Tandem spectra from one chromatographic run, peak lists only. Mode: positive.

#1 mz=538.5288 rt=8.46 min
136.0017, int 4
184.8619, int 4
184.8887, int 5
200.9515, int 44
236.2254, int 4
256.2552, int 14
283.2668, int 7
284.3018, int 4
311.2863, int 7
323.9562, int 4
450.3822, int 4
535.3893, int 5
538.5353, int 100

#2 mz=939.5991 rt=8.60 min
146.9799, int 1
184.0736, int 1
219.1659, int 1
226.9473, int 1
270.9764, int 1
624.5551, int 1
625.5770, int 1
661.4109, int 2
662.4081, int 1
718.8719, int 1
748.5667, int 1
807.6147, int 1
937.3718, int 1
937.4699, int 1
937.5789, int 7
939.5991, int 100

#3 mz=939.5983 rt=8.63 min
146.9772, int 1
158.9623, int 1
270.9724, int 1
362.9232, int 1
416.1754, int 1
528.2903, int 1
624.5645, int 1
661.3864, int 1
662.4156, int 1
748.5778, int 1
769.5985, int 1
807.6376, int 1
808.5609, int 1
937.5947, int 2
939.5986, int 100

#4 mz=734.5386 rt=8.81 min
145.0957, int 5
158.9632, int 5
166.0242, int 4
174.9564, int 5
184.0726, int 100
185.0723, int 6
200.1096, int 5
200.9212, int 6
200.9480, int 13
216.9099, int 7
226.9531, int 19
270.9634, int 6
270.9852, int 6
294.9437, int 6
298.2769, int 5
310.7947, int 5
324.9008, int 7
340.8788, int 6
452.2657, int 21
454.2940, int 12
716.4692, int 5
730.4794, int 6
731.4767, int 5
731.5067, int 5
732.5422, int 9
734.5305, int 30

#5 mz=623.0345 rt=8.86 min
125.9880, int 17
158.9607, int 12
200.9494, int 11
204.9703, int 13
216.9156, int 13
226.9526, int 17
289.9362, int 11
291.9348, int 12
311.9605, int 10
331.9532, int 20
338.3367, int 14
340.3491, int 13
353.9495, int 12
393.9563, int 39
413.9565, int 13
415.9652, int 19
455.9879, int 14
475.9478, int 14
475.9920, int 16
477.9868, int 38
478.9754, int 12
539.8870, int 12
540.0035, int 100
541.0063, int 16
557.9943, int 18
559.0264, int 10
621.3934, int 10
623.0285, int 94

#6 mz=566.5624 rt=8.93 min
109.1019, int 4
128.0728, int 4
158.9267, int 5
158.9635, int 20
226.8687, int 7
226.9492, int 53
227.9509, int 8
256.9001, int 4
264.2630, int 6
265.2674, int 4
282.2779, int 5
284.2510, int 6
284.2962, int 6
294.8518, int 4
312.3221, int 7
313.3126, int 7
371.2053, int 5
563.4432, int 4
564.4445, int 10
564.5576, int 7
566.5580, int 100

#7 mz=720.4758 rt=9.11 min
174.9465, int 2
184.0725, int 10
184.8835, int 4
185.0777, int 2
200.9491, int 3
209.1082, int 1
226.9465, int 2
244.9828, int 2
365.2805, int 1
416.9488, int 1
584.2521, int 2
584.3134, int 2
584.5004, int 100
584.6384, int 2
585.3483, int 2
585.3962, int 4
585.5006, int 47
586.4347, int 2
586.5119, int 13
587.4681, int 2
587.5092, int 2
666.4847, int 2
717.5050, int 1
718.5920, int 2

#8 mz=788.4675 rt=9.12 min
124.9988, int 2
158.9621, int 33
159.9703, int 3
174.9484, int 2
176.9776, int 1
184.0724, int 100
185.0773, int 4
186.0769, int 2
200.9378, int 4
216.9240, int 2
226.9485, int 22
227.9415, int 1
227.9590, int 2
244.9246, int 1
244.9717, int 3
319.2247, int 1
320.8549, int 3
333.0966, int 2
336.9407, int 1
378.8260, int 2
380.9617, int 2
411.2566, int 2
584.4946, int 13
585.3655, int 2
585.4512, int 2
585.5066, int 6
607.4993, int 1
785.7328, int 1

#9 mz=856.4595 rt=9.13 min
135.0051, int 5
158.9626, int 49
159.9676, int 3
184.0620, int 3
216.9153, int 3
226.9520, int 100
227.9562, int 4
228.9651, int 3
270.9766, int 4
294.8914, int 3
294.9240, int 4
388.7583, int 3
446.8783, int 4
446.9008, int 4
448.9358, int 3
474.9342, int 3
542.4910, int 3
584.2140, int 3
584.4083, int 4
584.5049, int 26
585.4151, int 4
585.4954, int 14
600.5301, int 3
720.5514, int 3

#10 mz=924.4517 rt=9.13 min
158.9119, int 3
158.9340, int 5
158.9617, int 40
216.9265, int 5
226.9510, int 100
228.9221, int 3
228.9613, int 3
270.9994, int 3
294.9302, int 4
362.9081, int 5
365.1399, int 4
426.1720, int 3
446.9237, int 3
463.8980, int 3
542.4916, int 4
546.4837, int 3
582.7792, int 3
584.4251, int 5
584.5056, int 12
585.5104, int 6
599.5773, int 3
657.3950, int 3
684.4926, int 3
922.0107, int 7

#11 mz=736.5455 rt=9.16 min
128.9579, int 5
135.0034, int 13
153.0578, int 5
158.9621, int 23
173.0755, int 6
184.0726, int 39
185.0712, int 7
190.9228, int 6
195.0422, int 5
200.9538, int 26
216.9124, int 9
218.9215, int 8
226.9517, int 49
239.2210, int 5
258.9876, int 6
260.9491, int 10
270.9774, int 18
377.2473, int 9
393.9150, int 5
406.8932, int 5
434.2738, int 6
452.2762, int 57
453.2274, int 6
453.2919, int 14
454.2890, int 6
584.4937, int 8
733.5319, int 6
736.5513, int 100

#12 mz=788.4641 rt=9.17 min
100.0937, int 2
124.9965, int 3
158.9619, int 32
164.9203, int 2
184.0186, int 4
184.0716, int 100
185.0133, int 3
185.0744, int 9
186.0707, int 3
200.9532, int 7
226.9511, int 22
242.9451, int 2
244.9824, int 10
296.8950, int 2
310.9207, int 2
375.1901, int 3
380.9170, int 2
429.3205, int 2
514.6807, int 2
559.2498, int 2
584.5103, int 11
585.4991, int 6
623.1883, int 2
725.5368, int 2
785.5992, int 3

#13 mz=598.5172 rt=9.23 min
134.9984, int 4
144.9188, int 3
158.9622, int 7
184.8714, int 3
278.2888, int 5
329.2441, int 3
595.4048, int 4
596.5870, int 5
596.6165, int 6
598.5190, int 100

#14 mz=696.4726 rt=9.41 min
149.0916, int 1
158.9608, int 4
162.9946, int 1
177.0937, int 1
184.0753, int 1
200.9416, int 3
216.9075, int 2
218.9242, int 2
226.9476, int 6
289.0068, int 2
311.2543, int 4
311.2878, int 5
312.2947, int 1
314.9977, int 1
341.2258, int 2
354.8938, int 2
392.8905, int 2
414.3186, int 2
492.2633, int 3
493.2820, int 2
494.2801, int 6
543.4800, int 1
560.3343, int 2
560.4999, int 100
561.4500, int 10
561.4980, int 30
562.5073, int 6
602.5275, int 1

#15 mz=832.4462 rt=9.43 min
126.9486, int 4
134.9992, int 8
158.9619, int 51
159.9605, int 4
164.9926, int 3
184.0762, int 4
216.9254, int 11
226.9507, int 100
227.9567, int 10
228.9580, int 3
244.9560, int 5
286.9672, int 4
294.9252, int 5
295.9210, int 4
354.8896, int 4
358.8687, int 3
362.9254, int 9
420.8734, int 6
430.8999, int 5
492.2066, int 4
492.2747, int 5
560.4932, int 14
561.5081, int 11
585.5043, int 3
586.4843, int 4
628.2366, int 4
650.5803, int 3
829.6075, int 3

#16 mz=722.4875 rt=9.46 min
134.9987, int 4
200.9592, int 3
216.9159, int 3
219.0832, int 3
226.9440, int 5
244.9754, int 7
260.9370, int 3
343.2126, int 3
483.4081, int 3
542.0444, int 3
542.4661, int 4
586.3962, int 8
586.5180, int 100
587.4785, int 15
587.5223, int 59
588.5034, int 7
685.4055, int 7
720.5786, int 4

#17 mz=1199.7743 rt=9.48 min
200.9402, int 2
219.1700, int 2
226.9446, int 5
362.9261, int 4
430.8822, int 1
620.9458, int 1
1197.5134, int 2
1197.6727, int 2
1197.7440, int 5
1199.7673, int 100

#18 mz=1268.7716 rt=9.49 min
226.9437, int 7
362.9181, int 14
430.9141, int 7
498.8899, int 5
726.5615, int 7
1199.5638, int 9
1199.7839, int 100
1200.4778, int 5
1200.6459, int 7
1200.7872, int 59
1201.2064, int 5
1201.7878, int 36
1202.8082, int 7

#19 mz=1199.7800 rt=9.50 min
226.9523, int 7
270.9845, int 2
362.9337, int 6
363.9122, int 2
560.4432, int 2
561.4124, int 2
561.5344, int 3
566.8874, int 2
584.8665, int 2
772.8727, int 2
921.6291, int 2
1197.7510, int 5
1199.7789, int 100

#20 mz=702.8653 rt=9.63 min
134.9986, int 9
158.9332, int 4
158.9583, int 34
184.0692, int 25
200.9589, int 6
219.0727, int 4
226.8968, int 7
226.9501, int 100
265.2850, int 4
267.9934, int 4
270.9722, int 6
298.0296, int 4
362.9248, int 16
395.9150, int 4
430.9097, int 8
564.5113, int 4
574.5010, int 8
575.4544, int 4
576.5057, int 5
645.3173, int 4
645.3572, int 5
646.3828, int 4

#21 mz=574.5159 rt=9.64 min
134.9850, int 4
135.0050, int 12
158.9611, int 4
200.1351, int 4
200.9506, int 21
244.9399, int 4
264.2744, int 4
314.9774, int 4
373.2281, int 4
535.4070, int 4
572.5670, int 4
572.6069, int 8
574.5187, int 100

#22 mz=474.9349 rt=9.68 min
134.9705, int 14
134.9988, int 100
162.0145, int 5
175.0392, int 6
200.9471, int 35
204.0505, int 5
270.9778, int 18
272.9680, int 6
456.2903, int 6
472.2846, int 17
472.4882, int 9
473.2909, int 18
473.3474, int 14
473.4297, int 14

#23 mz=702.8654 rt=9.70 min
147.0046, int 3
158.9629, int 31
184.0719, int 28
200.9570, int 5
216.9217, int 6
226.8814, int 3
226.9494, int 100
227.9482, int 4
228.9431, int 3
275.1690, int 2
284.9884, int 2
294.9423, int 5
342.9276, int 3
362.9152, int 9
386.8546, int 2
430.9209, int 4
574.5341, int 2
575.3984, int 2
699.6237, int 3

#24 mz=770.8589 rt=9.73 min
115.1072, int 3
134.9856, int 4
135.0037, int 3
158.9617, int 24
162.0493, int 4
184.0727, int 25
216.9230, int 4
218.9162, int 3
226.9476, int 100
270.9709, int 4
294.9395, int 8
298.0229, int 4
361.8631, int 3
362.8786, int 6
362.9169, int 15
369.8889, int 3
401.1848, int 4
430.9131, int 9
494.2934, int 5
498.8797, int 4
710.5403, int 5
768.5313, int 3
768.6437, int 3

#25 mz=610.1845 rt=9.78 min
134.9985, int 43
167.0549, int 70
200.9150, int 12
200.9523, int 98
225.0291, int 11
225.0513, int 11
226.9510, int 18
239.0915, int 81
240.0932, int 21
266.9878, int 11
268.9762, int 13
270.9718, int 21
281.0490, int 12
285.0066, int 63
286.0079, int 14
287.0048, int 13
299.0148, int 14
299.0633, int 62
300.0595, int 22
303.0233, int 20
336.9277, int 13
344.9776, int 22
355.0670, int 100
356.0643, int 24
357.0639, int 29
373.0749, int 11
418.9878, int 13
420.9989, int 15

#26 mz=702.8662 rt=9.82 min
135.0029, int 2
158.9346, int 2
158.9637, int 28
184.0325, int 4
184.0716, int 20
200.9314, int 4
200.9516, int 3
216.9250, int 5
218.9252, int 2
226.9500, int 100
227.9443, int 5
251.1977, int 2
294.9373, int 7
345.0249, int 2
362.9377, int 6
388.2732, int 2
430.9183, int 3
437.2025, int 3
500.8790, int 3
568.8962, int 2
699.5017, int 2
699.5770, int 2
700.5725, int 2

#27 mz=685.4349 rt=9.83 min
685.4354, int 100

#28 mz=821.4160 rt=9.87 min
135.0027, int 8
158.9659, int 9
161.0993, int 5
184.0689, int 5
185.0691, int 5
200.9489, int 8
216.9182, int 11
226.9506, int 29
270.9745, int 8
310.9632, int 4
334.8411, int 4
342.8698, int 6
352.8675, int 5
416.9701, int 4
472.9041, int 5
492.2532, int 4
492.2893, int 7
562.4159, int 4
588.5267, int 6
638.5873, int 7
639.5851, int 6
685.4371, int 100
686.3129, int 5
686.4425, int 40
687.4532, int 14
703.4527, int 5

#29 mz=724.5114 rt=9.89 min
551.3344, int 2
588.4055, int 1
588.5287, int 24
589.4328, int 1
589.5333, int 11
590.5272, int 3
685.4329, int 100
686.4380, int 35
687.4420, int 4
703.4492, int 1

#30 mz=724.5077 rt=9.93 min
135.0003, int 1
542.4967, int 1
588.5305, int 63
589.5333, int 26
590.5376, int 6
663.4348, int 1
685.4355, int 100
686.3002, int 2
686.4413, int 35
687.4390, int 6
703.4540, int 1

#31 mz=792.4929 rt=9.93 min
109.0969, int 3
125.0884, int 2
132.9891, int 2
158.9630, int 99
159.9665, int 5
184.0726, int 10
200.9189, int 2
226.8854, int 4
226.9493, int 100
227.9197, int 2
227.9572, int 3
228.9958, int 3
314.9934, int 4
316.0486, int 2
352.8967, int 3
354.8770, int 2
588.3710, int 4
588.5311, int 26
589.5224, int 11
725.5461, int 3

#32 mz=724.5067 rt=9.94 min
216.9264, int 1
226.9503, int 2
588.3782, int 2
588.5327, int 75
589.4263, int 2
589.5353, int 24
590.4269, int 1
590.5400, int 5
685.1967, int 1
685.4349, int 100
686.4377, int 32
687.3581, int 1
687.4474, int 5
703.4523, int 1

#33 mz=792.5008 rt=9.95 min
124.0799, int 4
158.9619, int 100
159.0217, int 3
159.9671, int 8
160.9491, int 3
177.1566, int 3
184.0709, int 11
185.0782, int 6
200.9458, int 5
216.9087, int 4
226.8639, int 6
226.9508, int 84
227.9518, int 5
270.9614, int 4
588.5314, int 32
589.4709, int 4
589.5291, int 13
590.5240, int 5
658.5322, int 3
789.6481, int 3

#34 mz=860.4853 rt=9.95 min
135.0000, int 2
135.1207, int 1
158.9621, int 39
198.1272, int 7
199.1234, int 2
200.9456, int 4
216.9238, int 3
218.8968, int 1
226.9493, int 100
227.9559, int 3
244.9838, int 1
270.9745, int 2
294.9214, int 3
294.9468, int 3
295.9382, int 2
315.0043, int 2
338.9679, int 1
380.9587, int 3
392.8740, int 1
430.9332, int 1
588.3633, int 1
588.4409, int 2
588.5269, int 16
588.6896, int 1
589.4058, int 2
589.5504, int 3
590.5379, int 2
725.5746, int 1

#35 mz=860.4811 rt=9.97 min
134.9818, int 2
134.9972, int 2
158.9047, int 2
158.9607, int 41
159.0154, int 2
198.1239, int 5
199.1250, int 3
200.9328, int 2
200.9500, int 4
216.9116, int 4
226.9498, int 100
227.9602, int 4
228.9344, int 2
244.9845, int 2
260.9471, int 2
270.9390, int 2
270.9749, int 2
294.9028, int 2
294.9344, int 7
314.9955, int 3
420.8869, int 2
492.2655, int 2
588.4890, int 4
588.5356, int 14
589.4837, int 3
589.5245, int 6
590.5194, int 2
641.1155, int 2

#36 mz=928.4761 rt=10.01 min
135.0055, int 6
140.0629, int 4
158.9622, int 39
200.9516, int 8
216.9214, int 9
226.9496, int 100
244.9535, int 8
263.1387, int 4
270.9772, int 18
294.9055, int 5
294.9433, int 10
325.1956, int 4
336.9286, int 9
362.9263, int 10
396.9255, int 4
412.8386, int 4
448.9354, int 4
464.8708, int 4
492.2647, int 5
498.8824, int 5
516.8399, int 4
524.8448, int 4
588.4319, int 4
588.5258, int 19
589.5186, int 12
600.8303, int 4
736.9370, int 4
926.5696, int 4

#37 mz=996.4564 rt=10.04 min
158.9614, int 19
200.9515, int 3
216.9142, int 5
226.9036, int 3
226.9510, int 100
227.9512, int 6
243.9345, int 3
251.0198, int 4
270.9755, int 8
294.9402, int 21
336.9061, int 3
336.9411, int 4
362.9182, int 11
404.9188, int 3
420.8385, int 3
430.9073, int 6
434.8850, int 3
448.9391, int 5
488.9331, int 3
542.9160, int 3
560.4979, int 3
588.4872, int 3
588.5416, int 4
653.5087, int 3
654.5182, int 3
725.5092, int 4
752.8912, int 3
994.7119, int 11

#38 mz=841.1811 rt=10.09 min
134.9986, int 5
158.9426, int 2
158.9635, int 19
180.0871, int 2
200.9523, int 7
216.9159, int 5
225.0611, int 2
226.9484, int 100
227.9525, int 5
244.9755, int 6
270.9563, int 3
270.9883, int 5
294.8766, int 2
294.9400, int 14
300.9068, int 3
336.8949, int 3
352.8885, int 2
362.9274, int 20
378.8929, int 2
430.9098, int 16
432.9231, int 2
460.8785, int 2
498.8646, int 3
821.7009, int 2
836.7849, int 2
839.1699, int 16
841.1718, int 11

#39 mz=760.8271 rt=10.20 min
108.0187, int 6
132.9831, int 6
135.0011, int 6
158.9438, int 5
158.9593, int 6
184.0320, int 7
184.0735, int 72
200.9550, int 9
216.8837, int 8
216.9243, int 60
218.9258, int 14
226.9501, int 100
227.9467, int 12
268.9442, int 5
270.9471, int 7
270.9826, int 11
276.9488, int 5
284.9973, int 6
294.9409, int 9
323.0574, int 7
336.9211, int 6
352.9049, int 25
354.8683, int 6
362.9389, int 11
364.8897, int 5
420.8819, int 10
430.9166, int 6
492.2816, int 13

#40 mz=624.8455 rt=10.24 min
134.9998, int 5
148.9416, int 5
158.9604, int 32
200.9381, int 7
216.9197, int 40
218.9254, int 7
226.9520, int 43
264.2650, int 5
266.9063, int 4
269.0106, int 5
269.9455, int 5
283.9915, int 6
311.2894, int 6
321.1213, int 7
331.9660, int 6
340.3775, int 4
348.8909, int 4
457.9727, int 9
475.9836, int 6
492.2582, int 9
539.9736, int 9
540.0109, int 19
540.9501, int 5
555.3011, int 4
621.5331, int 4
622.0269, int 100
622.9107, int 8
623.0295, int 30

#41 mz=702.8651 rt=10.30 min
120.9932, int 2
134.9975, int 5
158.9588, int 33
162.0444, int 3
184.0701, int 13
200.9479, int 3
216.9010, int 4
216.9246, int 3
226.8867, int 2
226.9493, int 100
227.9547, int 6
228.9572, int 3
294.8939, int 4
294.9341, int 5
336.9306, int 2
362.8619, int 2
362.9372, int 6
373.1969, int 2

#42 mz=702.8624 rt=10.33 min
134.9941, int 3
158.9610, int 34
184.0699, int 11
200.9531, int 3
226.8850, int 4
226.9501, int 100
227.9485, int 4
270.9821, int 2
294.9322, int 6
336.9307, int 2
362.8675, int 2
362.9249, int 5
378.9224, int 2
430.8990, int 6
432.9071, int 2
434.8732, int 2
617.9778, int 2

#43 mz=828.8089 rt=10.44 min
134.0157, int 8
158.9610, int 5
184.0681, int 6
200.9536, int 8
216.9204, int 31
217.9198, int 10
218.9200, int 21
226.8980, int 6
226.9495, int 100
249.0896, int 5
270.9745, int 16
289.0003, int 8
294.9372, int 11
298.0241, int 7
336.9272, int 6
352.8931, int 27
354.8994, int 16
362.9095, int 11
362.9400, int 14
420.8677, int 20
421.9524, int 6
422.8705, int 8
430.9237, int 11
472.9046, int 9
488.8624, int 10
492.2610, int 8
495.2747, int 5
628.2525, int 5

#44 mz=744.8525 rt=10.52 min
132.9815, int 7
135.0027, int 46
158.9640, int 22
184.0676, int 27
200.9523, int 100
216.9289, int 7
218.9195, int 6
226.9508, int 52
227.9549, int 6
239.9629, int 6
244.9821, int 7
260.9238, int 6
268.9414, int 7
268.9686, int 6
270.9762, int 74
271.9826, int 12
294.9476, int 8
305.2527, int 6
336.9237, int 43
362.9365, int 6
367.3452, int 6
380.9486, int 7
404.8962, int 8
415.2743, int 6
583.8930, int 7
678.5751, int 6
679.6221, int 5

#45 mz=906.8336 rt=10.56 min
135.0000, int 7
146.9500, int 3
158.9616, int 15
216.9014, int 4
226.8946, int 4
226.9500, int 100
227.9254, int 4
227.9535, int 5
270.9471, int 3
270.9792, int 12
294.9371, int 12
314.9980, int 3
330.2524, int 3
342.8588, int 3
362.9246, int 39
363.9228, int 9
427.9408, int 3
430.8250, int 4
430.9137, int 38
472.8917, int 3
498.8961, int 8
499.9103, int 3
566.8897, int 6
629.0597, int 3

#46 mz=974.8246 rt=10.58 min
148.9887, int 4
158.9649, int 7
160.9724, int 4
162.0574, int 5
176.0536, int 5
200.9596, int 6
226.9499, int 100
243.9267, int 5
264.2614, int 5
270.9774, int 14
294.9374, int 27
312.9717, int 7
314.0146, int 5
315.0054, int 7
327.2311, int 4
336.9168, int 6
362.9186, int 39
363.8999, int 4
420.8805, int 7
430.8443, int 5
430.9143, int 49
431.9105, int 4
498.8254, int 7
498.8713, int 6
498.9111, int 20
566.8840, int 9
634.8846, int 7
704.5981, int 5

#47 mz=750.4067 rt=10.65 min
134.9980, int 8
158.9612, int 4
184.0722, int 3
200.9519, int 3
202.9455, int 2
216.9230, int 3
226.9430, int 12
244.9861, int 2
270.9738, int 8
271.9800, int 3
272.0168, int 2
300.1171, int 2
616.5468, int 11
617.5687, int 5
668.6017, int 2
693.2840, int 2
693.3446, int 3
695.3329, int 3
709.3807, int 100
710.2217, int 3
710.3761, int 41
711.1418, int 2
711.2213, int 4
711.3746, int 52
712.2876, int 5
712.3768, int 18
713.3868, int 3
750.4101, int 4

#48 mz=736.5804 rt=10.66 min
134.9982, int 9
158.9508, int 12
158.9650, int 16
200.9482, int 20
216.9138, int 8
226.9475, int 86
243.9422, int 11
256.9096, int 5
260.9439, int 7
270.9512, int 6
270.9774, int 24
272.9837, int 5
276.9871, int 5
294.9412, int 8
315.0087, int 6
317.2165, int 6
328.0579, int 5
330.2458, int 5
362.9187, int 12
404.9886, int 6
430.9136, int 5
490.9809, int 5
668.4933, int 10
668.5903, int 100
669.4838, int 7
669.6034, int 39
670.6132, int 15
734.4751, int 5

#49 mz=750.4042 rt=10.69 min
135.0010, int 14
148.9598, int 3
158.9579, int 4
184.0686, int 6
209.1362, int 3
216.9241, int 5
226.9461, int 21
270.9732, int 14
274.8957, int 3
362.9230, int 3
410.8740, int 3
616.5609, int 12
617.4985, int 3
617.5713, int 3
685.4351, int 3
694.3404, int 3
709.1685, int 4
709.3743, int 100
710.1624, int 4
710.2011, int 3
710.2513, int 3
710.3712, int 36
711.2245, int 6
711.3797, int 38
712.3193, int 4
712.3772, int 14
713.3892, int 5
750.4095, int 5

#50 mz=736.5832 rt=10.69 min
134.9987, int 8
158.9652, int 11
200.9444, int 8
226.9495, int 51
260.9382, int 6
270.9803, int 21
294.9326, int 7
326.9038, int 5
362.9247, int 15
392.8836, int 4
394.8713, int 4
430.9268, int 4
449.3028, int 3
464.9029, int 5
567.8933, int 3
634.8397, int 4
668.5928, int 100
669.4806, int 5
669.5922, int 33
670.5537, int 6
670.6004, int 8
670.6301, int 8
691.5287, int 3

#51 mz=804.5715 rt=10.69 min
158.9615, int 7
184.0292, int 4
200.9549, int 4
216.8885, int 4
226.9493, int 68
270.9780, int 17
294.9318, int 10
314.9998, int 4
328.9486, int 5
336.8991, int 4
362.9230, int 20
406.9534, int 7
430.9157, int 19
461.8591, int 4
464.8983, int 6
474.9459, int 5
498.8939, int 4
579.3264, int 4
634.8250, int 4
668.4422, int 7
668.5974, int 100
669.5904, int 29
670.5356, int 5
670.5903, int 7

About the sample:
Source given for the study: animalia
Acquired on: maXis
Preparation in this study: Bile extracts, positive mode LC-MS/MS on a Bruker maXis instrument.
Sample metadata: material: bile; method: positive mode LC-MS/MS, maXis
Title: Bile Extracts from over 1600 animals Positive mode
